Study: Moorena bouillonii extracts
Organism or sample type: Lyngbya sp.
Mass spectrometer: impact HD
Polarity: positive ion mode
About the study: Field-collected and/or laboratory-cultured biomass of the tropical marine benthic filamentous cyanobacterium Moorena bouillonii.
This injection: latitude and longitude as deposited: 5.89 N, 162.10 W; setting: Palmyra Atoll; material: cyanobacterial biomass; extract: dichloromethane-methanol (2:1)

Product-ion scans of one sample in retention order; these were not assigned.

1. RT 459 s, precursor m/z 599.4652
321.158 | 100
322.162 | 16
343.217 | 5
597.464 | 4
599.464 | 22

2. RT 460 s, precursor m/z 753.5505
109.075 | 4
110.076 | 3
124.061 | 5
197.068 | 3
211.082 | 4
325.206 | 5
327.177 | 4
408.233 | 3
587.459 | 8
638.475 | 4
750.551 | 15
751.391 | 3
751.528 | 13
753.550 | 100

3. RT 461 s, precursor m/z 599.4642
321.157 | 100
322.161 | 17
343.216 | 8
597.470 | 6
599.464 | 25

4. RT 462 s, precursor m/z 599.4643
321.158 | 100
322.161 | 16
343.217 | 11
597.476 | 10
599.466 | 28

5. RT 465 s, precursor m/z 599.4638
121.074 | 11
133.077 | 12
140.993 | 11
147.094 | 9
149.112 | 10
151.090 | 11
159.096 | 9
187.128 | 9
197.062 | 10
217.144 | 9
279.186 | 12
319.218 | 13
321.157 | 21
321.194 | 12
343.217 | 38
345.235 | 13
379.235 | 14
596.488 | 16
597.275 | 10
597.469 | 100
597.500 | 97
599.467 | 87

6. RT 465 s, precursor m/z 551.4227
95.056 | 37
105.042 | 37
107.057 | 36
109.074 | 32
119.059 | 75
121.075 | 55
133.040 | 74
133.077 | 54
135.056 | 34
145.078 | 69
147.096 | 37
157.080 | 62
159.096 | 33
161.112 | 33
171.097 | 53
173.112 | 36
185.113 | 36
197.115 | 38
201.145 | 30
205.141 | 100
211.133 | 31
459.357 | 35

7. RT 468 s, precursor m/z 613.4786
105.043 | 5
123.015 | 5
181.063 | 7
253.130 | 6
279.182 | 37
280.184 | 5
325.154 | 5
333.195 | 30
334.196 | 7
335.175 | 100
336.125 | 9
336.177 | 28
355.058 | 8
355.220 | 8
357.052 | 6
499.307 | 11
539.237 | 6
610.498 | 5
610.523 | 6
611.373 | 9
611.491 | 23
613.482 | 66

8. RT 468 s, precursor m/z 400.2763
139.048 | 4
181.066 | 7
400.278 | 100

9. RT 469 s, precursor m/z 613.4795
123.017 | 6
181.063 | 4
239.078 | 4
249.171 | 16
279.181 | 44
280.183 | 5
307.228 | 4
333.161 | 4
333.195 | 34
334.203 | 7
335.174 | 100
336.176 | 21
355.061 | 7
499.307 | 7
610.481 | 5
611.293 | 4
611.395 | 5
611.491 | 20
613.479 | 63

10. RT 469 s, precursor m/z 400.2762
123.015 | 6
400.276 | 100

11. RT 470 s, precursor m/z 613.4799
221.068 | 7
239.079 | 5
249.169 | 13
279.181 | 35
280.190 | 4
284.997 | 5
295.142 | 7
299.051 | 4
333.196 | 48
335.173 | 100
336.178 | 14
355.059 | 10
356.064 | 5
357.062 | 4
610.497 | 6
611.497 | 16
613.480 | 48

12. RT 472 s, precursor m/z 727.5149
197.063 | 3
237.065 | 2
237.096 | 2
295.145 | 2
369.176 | 2
555.437 | 4
556.442 | 2
641.475 | 24
642.472 | 10
643.478 | 4
663.493 | 7
664.502 | 3
685.434 | 13
686.449 | 6
724.469 | 2
724.555 | 5
724.770 | 7
725.422 | 2
725.553 | 6
725.599 | 5
725.777 | 7
727.512 | 100

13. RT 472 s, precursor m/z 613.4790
123.017 | 7
181.064 | 8
239.084 | 12
249.169 | 10
279.181 | 51
280.187 | 11
284.999 | 8
299.051 | 8
331.218 | 6
333.195 | 87
334.198 | 15
335.173 | 100
336.175 | 20
337.183 | 7
355.060 | 19
357.060 | 9
539.239 | 7
567.432 | 6
610.503 | 12
611.303 | 5
611.503 | 23
613.480 | 64

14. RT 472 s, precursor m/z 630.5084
116.044 | 12
374.260 | 100
375.263 | 22
376.272 | 5
627.465 | 31
628.469 | 18
630.508 | 17

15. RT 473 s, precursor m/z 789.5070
105.043 | 4
279.181 | 16
319.212 | 3
467.343 | 4
479.284 | 3
481.290 | 5
511.319 | 3
533.301 | 25
534.309 | 6
535.297 | 8
573.412 | 14
574.419 | 5
575.415 | 4
786.520 | 3
786.602 | 7
786.795 | 4
787.506 | 4
787.598 | 3
789.505 | 100

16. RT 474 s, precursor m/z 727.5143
149.109 | 2
181.061 | 2
197.061 | 3
235.122 | 1
237.062 | 2
279.180 | 3
475.332 | 1
555.436 | 4
556.436 | 2
613.488 | 2
641.479 | 28
642.477 | 12
663.501 | 3
685.435 | 33
686.441 | 16
687.450 | 4
723.565 | 1
724.555 | 6
724.767 | 6
725.555 | 6
725.769 | 6
727.514 | 100

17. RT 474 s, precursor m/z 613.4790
109.073 | 7
137.036 | 6
165.107 | 7
167.035 | 10
195.083 | 9
221.066 | 6
239.081 | 18
249.169 | 8
279.182 | 65
299.048 | 8
333.195 | 66
334.200 | 24
335.173 | 100
336.177 | 22
355.060 | 20
355.216 | 9
356.061 | 12
610.336 | 6
610.491 | 8
611.373 | 8
611.507 | 29
613.477 | 38

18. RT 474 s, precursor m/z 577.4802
123.015 | 4
128.046 | 7
181.063 | 3
191.123 | 4
193.066 | 4
207.100 | 4
223.078 | 4
279.108 | 3
279.182 | 4
280.186 | 4
293.161 | 4
323.187 | 11
327.219 | 6
351.164 | 6
452.358 | 4
574.461 | 7
574.499 | 9
575.292 | 4
575.419 | 10
575.465 | 24
575.498 | 25
577.480 | 100

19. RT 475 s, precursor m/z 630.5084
109.074 | 5
116.044 | 16
321.234 | 5
343.216 | 6
349.192 | 16
355.060 | 5
374.260 | 100
375.262 | 29
376.269 | 4
627.492 | 26
628.502 | 10
630.511 | 20

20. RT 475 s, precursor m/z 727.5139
641.475 | 14
642.479 | 6
685.436 | 100
686.441 | 38
687.443 | 11
724.565 | 5
724.771 | 4
727.515 | 63

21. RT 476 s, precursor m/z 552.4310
105.042 | 11
109.073 | 11
119.058 | 11
121.075 | 12
133.078 | 8
137.109 | 9
145.078 | 15
147.093 | 11
157.079 | 16
159.094 | 12
161.111 | 11
165.069 | 10
169.082 | 8
171.097 | 10
185.114 | 7
197.115 | 11
205.142 | 13
211.132 | 9
279.177 | 8
459.357 | 10
460.361 | 9
550.626 | 100

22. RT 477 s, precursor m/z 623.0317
289.933 | 5
290.916 | 4
292.912 | 4
331.943 | 8
349.190 | 8
351.951 | 7
373.957 | 5
393.965 | 19
413.971 | 12
415.969 | 13
455.984 | 16
457.979 | 6
475.990 | 21
477.986 | 34
478.987 | 4
540.003 | 86
541.006 | 10
558.017 | 25
621.510 | 4
623.032 | 100

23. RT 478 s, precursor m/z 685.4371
683.528 | 2
685.437 | 100

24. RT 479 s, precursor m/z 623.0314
269.925 | 4
274.920 | 4
287.941 | 5
290.917 | 4
329.949 | 4
331.944 | 10
349.190 | 14
351.951 | 9
353.948 | 5
393.963 | 20
395.966 | 4
413.971 | 9
415.967 | 14
455.983 | 20
457.979 | 6
475.988 | 17
477.985 | 29
540.004 | 89
541.004 | 7
558.013 | 26
621.500 | 5
623.032 | 100

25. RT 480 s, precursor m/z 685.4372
683.525 | 1
685.438 | 100

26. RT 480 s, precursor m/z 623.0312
289.934 | 6
331.944 | 8
349.192 | 21
351.954 | 6
366.308 | 8
393.965 | 13
395.962 | 4
413.970 | 11
415.966 | 9
455.983 | 11
457.982 | 5
475.992 | 13
477.987 | 26
540.005 | 79
541.004 | 9
558.015 | 25
620.530 | 4
623.032 | 100

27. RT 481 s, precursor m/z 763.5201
101.042 | 100
102.045 | 12
760.556 | 5
761.451 | 4
761.589 | 11
761.771 | 5
763.530 | 8

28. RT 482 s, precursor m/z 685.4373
683.531 | 1
685.437 | 100

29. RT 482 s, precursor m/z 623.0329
287.935 | 3
289.934 | 6
329.946 | 4
331.945 | 8
349.191 | 29
351.950 | 6
353.949 | 4
393.966 | 15
413.970 | 12
415.967 | 14
455.982 | 15
457.979 | 5
475.990 | 15
477.984 | 29
540.004 | 74
541.005 | 9
558.015 | 21
623.031 | 100

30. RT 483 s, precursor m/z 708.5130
439.198 | 15
440.204 | 5
495.263 | 82
496.268 | 28
551.328 | 100
552.329 | 39
553.336 | 8
607.391 | 95
608.396 | 41
609.397 | 10
639.496 | 11
640.503 | 8
641.498 | 4
663.455 | 72
664.457 | 39
665.461 | 9
705.537 | 5
706.560 | 5
708.520 | 7

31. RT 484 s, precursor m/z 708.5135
439.197 | 12
440.205 | 5
495.263 | 85
496.267 | 29
551.328 | 100
552.331 | 38
553.332 | 9
607.391 | 90
608.397 | 33
609.396 | 10
639.496 | 10
640.500 | 5
663.454 | 68
664.458 | 37
665.459 | 6
708.519 | 5

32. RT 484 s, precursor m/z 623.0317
277.168 | 4
289.932 | 5
311.938 | 4
331.947 | 8
349.190 | 51
351.952 | 8
353.945 | 5
366.304 | 5
393.966 | 17
413.970 | 11
415.967 | 11
455.982 | 15
457.982 | 6
475.991 | 22
477.987 | 31
478.972 | 4
540.004 | 82
541.006 | 8
558.014 | 25
559.023 | 3
623.032 | 100

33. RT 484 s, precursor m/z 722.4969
495.264 | 11
551.328 | 11
552.333 | 5
607.391 | 10
608.394 | 5
663.454 | 7
685.437 | 100
686.441 | 28

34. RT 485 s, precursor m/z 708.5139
439.199 | 20
495.263 | 77
496.268 | 20
497.272 | 6
551.327 | 100
552.334 | 25
553.334 | 5
607.393 | 65
608.392 | 33
609.398 | 9
639.497 | 14
640.507 | 5
663.454 | 56
664.456 | 28
665.461 | 6
705.555 | 5
706.543 | 5
708.512 | 4

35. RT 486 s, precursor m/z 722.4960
495.262 | 11
551.327 | 12
552.332 | 5
607.391 | 11
608.396 | 5
663.454 | 7
685.437 | 100
686.441 | 27

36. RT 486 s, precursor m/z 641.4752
193.065 | 2
221.095 | 2
237.095 | 3
265.179 | 2
279.178 | 2
311.131 | 2
359.209 | 2
360.209 | 2
363.202 | 3
364.206 | 2
387.244 | 4
555.439 | 6
556.430 | 3
557.445 | 3
608.443 | 2
638.461 | 5
639.344 | 2
639.402 | 3
639.511 | 22
641.477 | 100

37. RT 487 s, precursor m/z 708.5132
101.043 | 7
383.132 | 4
439.198 | 17
440.200 | 5
495.264 | 77
496.267 | 29
497.274 | 5
551.327 | 95
552.331 | 30
553.334 | 10
607.391 | 100
608.394 | 38
609.396 | 5
610.399 | 5
639.502 | 13
640.500 | 4
663.450 | 47
664.458 | 31
665.462 | 4
705.565 | 7
706.552 | 6
706.594 | 5

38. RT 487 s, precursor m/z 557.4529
121.037 | 2
128.045 | 8
135.093 | 2
137.031 | 2
145.078 | 3
165.071 | 8
195.081 | 3
197.058 | 2
223.046 | 2
251.076 | 1
255.104 | 2
269.124 | 2
285.003 | 2
293.129 | 1
407.195 | 1
475.416 | 2
501.415 | 2
554.447 | 2
555.286 | 3
555.341 | 3
555.435 | 3
557.453 | 100

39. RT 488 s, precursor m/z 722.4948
495.265 | 11
551.329 | 10
607.390 | 8
663.453 | 6
685.437 | 100
686.439 | 29

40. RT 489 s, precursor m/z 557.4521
95.055 | 1
123.015 | 2
128.045 | 13
129.047 | 1
165.070 | 9
177.072 | 2
197.061 | 1
209.062 | 2
223.047 | 1
235.119 | 1
251.112 | 1
283.254 | 1
301.048 | 2
311.139 | 2
554.463 | 2
555.283 | 1
555.425 | 3
555.486 | 2
557.453 | 100

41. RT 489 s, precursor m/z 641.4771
121.035 | 3
137.034 | 3
195.045 | 4
218.103 | 3
223.078 | 5
235.113 | 3
279.182 | 4
333.233 | 8
355.205 | 3
363.208 | 20
364.203 | 3
374.259 | 6
387.248 | 8
415.273 | 3
555.436 | 10
556.438 | 4
575.507 | 3
638.463 | 6
638.523 | 7
639.420 | 7
639.507 | 36
641.474 | 100

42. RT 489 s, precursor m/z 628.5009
235.113 | 4
341.199 | 4
345.231 | 6
349.191 | 100
350.195 | 15
351.196 | 5
355.061 | 7
563.466 | 12
625.285 | 8
625.503 | 13
626.526 | 12
628.501 | 15

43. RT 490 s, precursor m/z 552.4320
95.056 | 9
105.042 | 9
109.074 | 8
119.060 | 11
121.074 | 11
133.077 | 8
135.090 | 9
145.078 | 12
147.093 | 8
157.079 | 7
161.111 | 7
165.070 | 14
171.096 | 10
173.113 | 7
175.129 | 6
197.114 | 9
199.129 | 6
205.142 | 8
355.066 | 8
460.361 | 7
550.628 | 100
552.437 | 9

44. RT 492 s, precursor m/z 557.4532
96.016 | 4
123.016 | 7
128.046 | 30
133.074 | 6
165.070 | 22
166.075 | 5
179.047 | 5
181.065 | 4
185.116 | 4
196.089 | 5
197.058 | 6
237.095 | 11
283.100 | 5
295.141 | 6
299.049 | 6
311.135 | 5
329.238 | 6
554.485 | 6
555.291 | 7
555.433 | 7
555.514 | 5
557.453 | 100

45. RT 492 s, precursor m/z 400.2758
123.015 | 5
144.057 | 5
211.079 | 8
400.276 | 100

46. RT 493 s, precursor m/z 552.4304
95.057 | 10
105.042 | 12
107.058 | 9
119.058 | 13
121.076 | 19
133.077 | 9
145.078 | 9
157.080 | 16
161.112 | 9
165.071 | 9
171.096 | 9
177.144 | 11
183.099 | 15
191.128 | 9
197.115 | 11
205.143 | 25
211.132 | 8
336.236 | 16
459.364 | 12
460.364 | 9
472.366 | 11
550.627 | 100

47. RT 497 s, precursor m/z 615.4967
109.072 | 5
123.016 | 5
177.145 | 5
193.065 | 7
195.078 | 7
197.060 | 5
237.094 | 11
251.152 | 5
253.092 | 5
279.181 | 53
280.181 | 7
295.141 | 9
329.148 | 5
339.184 | 20
539.247 | 5
555.479 | 20
556.479 | 7
612.494 | 8
613.319 | 8
613.473 | 8
613.538 | 19
615.496 | 100

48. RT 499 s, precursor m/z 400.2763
209.066 | 4
400.275 | 100

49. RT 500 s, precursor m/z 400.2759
123.015 | 11
179.051 | 6
206.099 | 5
267.106 | 4
271.100 | 4
400.276 | 100

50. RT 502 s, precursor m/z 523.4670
105.040 | 2
123.017 | 6
179.084 | 2
181.065 | 2
209.061 | 3
224.128 | 3
235.118 | 3
237.095 | 2
252.124 | 5
293.132 | 2
295.114 | 2
307.108 | 3
351.167 | 3
481.248 | 2
520.433 | 2
520.485 | 2
521.253 | 3
521.314 | 2
521.354 | 2
521.407 | 2
521.442 | 3
523.469 | 100

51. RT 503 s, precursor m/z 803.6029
181.064 | 2
279.185 | 3
525.412 | 2
547.397 | 20
548.402 | 9
549.403 | 2
573.411 | 9
574.411 | 3
728.439 | 2
758.566 | 2
787.479 | 5
800.560 | 3
801.501 | 6
801.586 | 5
803.605 | 100

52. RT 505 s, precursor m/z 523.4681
181.064 | 3
224.125 | 3
235.117 | 4
252.120 | 5
265.089 | 4
281.090 | 3
295.142 | 3
335.173 | 3
351.175 | 3
520.371 | 2
520.488 | 3
521.269 | 3
521.451 | 3
523.469 | 100

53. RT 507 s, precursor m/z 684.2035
149.023 | 18
167.034 | 15
221.068 | 18
225.028 | 32
239.080 | 30
240.080 | 8
285.000 | 22
299.051 | 23
311.283 | 10
341.009 | 19
342.011 | 8
343.000 | 8
355.062 | 58
356.062 | 19
359.021 | 100
360.023 | 28
361.021 | 27
429.083 | 47
430.085 | 22
431.081 | 12
681.550 | 14
682.545 | 15

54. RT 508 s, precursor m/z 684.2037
73.012 | 14
149.023 | 33
167.034 | 18
221.068 | 18
225.029 | 22
239.081 | 37
281.036 | 10
284.999 | 16
299.050 | 20
341.009 | 35
355.061 | 77
356.065 | 17
357.061 | 15
359.021 | 100
360.022 | 30
361.017 | 24
429.085 | 63
430.081 | 10
431.078 | 9
681.548 | 28
682.548 | 13
682.637 | 12

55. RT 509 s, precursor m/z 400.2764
101.040 | 5
197.060 | 6
400.276 | 100

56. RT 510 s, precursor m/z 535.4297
93.040 | 55
95.057 | 44
105.041 | 31
107.057 | 39
109.073 | 39
119.059 | 100
121.075 | 80
123.091 | 71
133.076 | 46
145.078 | 62
147.095 | 58
157.079 | 89
159.095 | 51
161.109 | 34
169.080 | 33
171.096 | 32
173.112 | 39
187.129 | 39
203.162 | 31
209.116 | 29
211.131 | 30
533.446 | 35

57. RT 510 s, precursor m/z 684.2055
73.014 | 12
147.043 | 14
149.023 | 20
167.036 | 20
221.070 | 16
225.029 | 42
239.080 | 44
284.997 | 22
299.049 | 24
300.048 | 11
341.008 | 29
355.063 | 53
356.060 | 18
357.063 | 14
359.020 | 100
360.021 | 34
361.016 | 14
429.082 | 53
430.083 | 18
431.079 | 12
681.544 | 35
682.552 | 16

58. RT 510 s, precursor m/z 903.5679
520.247 | 7
547.232 | 10
548.268 | 8
565.246 | 7
575.240 | 6
576.235 | 4
606.280 | 9
607.255 | 100
608.258 | 41
609.263 | 7
624.263 | 8
625.264 | 50
626.272 | 16
661.299 | 6
885.560 | 13
886.558 | 8
887.594 | 4
903.572 | 38

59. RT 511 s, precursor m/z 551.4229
95.055 | 48
105.043 | 31
119.059 | 35
121.075 | 48
123.015 | 41
135.057 | 42
135.091 | 33
145.077 | 43
147.095 | 35
157.079 | 73
159.094 | 54
163.124 | 34
165.071 | 33
171.097 | 56
177.142 | 30
197.114 | 58
205.140 | 94
209.120 | 50
459.358 | 100
460.359 | 33
549.287 | 45
551.423 | 45

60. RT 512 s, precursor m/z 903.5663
519.254 | 6
520.239 | 8
547.233 | 15
548.241 | 6
565.249 | 5
575.228 | 4
575.270 | 4
591.257 | 9
592.261 | 4
607.255 | 100
608.261 | 25
609.266 | 10
624.260 | 5
625.267 | 43
626.266 | 23
661.307 | 10
885.561 | 5
886.560 | 4
903.562 | 24

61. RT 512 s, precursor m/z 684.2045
73.015 | 17
167.036 | 25
207.015 | 17
221.062 | 16
239.079 | 29
241.082 | 20
284.999 | 21
295.142 | 19
311.289 | 29
321.160 | 29
341.008 | 16
355.061 | 40
356.064 | 21
359.021 | 74
360.017 | 40
361.024 | 19
429.084 | 70
473.404 | 17
615.494 | 20
681.547 | 99
682.548 | 100
682.631 | 30

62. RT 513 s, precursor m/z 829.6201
123.016 | 2
181.064 | 2
279.180 | 10
280.187 | 2
299.139 | 2
551.435 | 2
552.436 | 2
573.415 | 39
574.416 | 19
575.419 | 3
827.497 | 2
827.567 | 3
829.617 | 100

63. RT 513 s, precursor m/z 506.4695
142.917 | 1
181.061 | 1
193.065 | 1
209.063 | 1
277.167 | 2
291.182 | 1
321.157 | 1
349.195 | 1
378.306 | 1
447.260 | 1
449.248 | 1
503.382 | 2
506.470 | 100
